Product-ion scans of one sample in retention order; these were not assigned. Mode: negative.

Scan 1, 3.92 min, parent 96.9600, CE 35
[78.958, 35.3]
[79.957, 37.5]
[96.960, 100.0]

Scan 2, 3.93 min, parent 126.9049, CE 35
[50.548, 3.3]
[52.444, 3.7]
[57.176, 3.2]
[60.688, 3.2]
[68.671, 3.1]
[74.092, 2.8]
[79.130, 3.1]
[79.583, 2.9]
[103.579, 3.0]
[126.904, 100.0]

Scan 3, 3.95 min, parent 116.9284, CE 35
[73.029, 2.4]
[99.925, 100.0]
[100.925, 2.3]
[116.928, 98.1]

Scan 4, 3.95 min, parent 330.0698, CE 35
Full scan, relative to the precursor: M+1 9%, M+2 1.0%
[61.988, 100.0]
[135.030, 11.0]
[150.041, 2.2]
[267.072, 7.8]

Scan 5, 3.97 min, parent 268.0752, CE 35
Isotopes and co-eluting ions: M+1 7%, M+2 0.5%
[92.025, 4.7]
[93.028, 2.8]
[126.030, 2.2]
[135.031, 100.0]
[136.028, 22.1]
[136.034, 93.2]
[268.076, 84.6]

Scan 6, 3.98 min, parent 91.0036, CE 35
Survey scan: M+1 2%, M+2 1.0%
[52.273, 89.5]
[58.248, 90.6]
[61.990, 88.9]
[65.792, 86.8]
[66.772, 83.2]
[66.982, 83.3]
[74.178, 83.8]
[76.169, 84.1]
[77.248, 95.2]
[83.643, 90.5]
[84.011, 100.0]

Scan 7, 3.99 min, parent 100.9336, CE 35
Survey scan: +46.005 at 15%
[56.503, 79.8]
[56.651, 84.7]
[60.621, 91.4]
[69.223, 86.5]
[72.312, 93.0]
[73.158, 92.1]
[74.441, 76.5]
[77.313, 82.0]
[93.142, 81.3]
[93.976, 100.0]
[95.850, 88.7]

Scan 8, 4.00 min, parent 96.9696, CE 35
[78.958, 91.5]
[79.957, 100.0]

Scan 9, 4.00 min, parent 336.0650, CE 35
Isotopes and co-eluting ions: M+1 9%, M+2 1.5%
[135.031, 81.7]
[136.028, 15.3]
[136.034, 67.3]
[243.879, 9.7]
[261.889, 10.2]
[267.072, 10.6]
[268.076, 100.0]

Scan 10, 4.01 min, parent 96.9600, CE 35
[78.959, 34.5]
[79.957, 37.3]
[96.960, 100.0]

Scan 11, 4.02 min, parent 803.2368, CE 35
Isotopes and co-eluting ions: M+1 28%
[135.030, 26.0]
[267.072, 100.0]

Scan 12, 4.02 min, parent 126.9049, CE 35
[60.014, 3.3]
[87.098, 3.2]
[126.904, 100.0]

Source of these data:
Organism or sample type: Homo sapiens
Mass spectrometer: Thermo Fusion Tribrid Orbitrap
Study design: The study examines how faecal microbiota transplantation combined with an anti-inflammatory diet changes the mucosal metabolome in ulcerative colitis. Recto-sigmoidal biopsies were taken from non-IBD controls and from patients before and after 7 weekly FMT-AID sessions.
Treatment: after FMT-AID
Material: colon biopsy
Clinical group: ulcerative colitis
Run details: factor: Post-FMT; sample source: Biopsy
Dataset: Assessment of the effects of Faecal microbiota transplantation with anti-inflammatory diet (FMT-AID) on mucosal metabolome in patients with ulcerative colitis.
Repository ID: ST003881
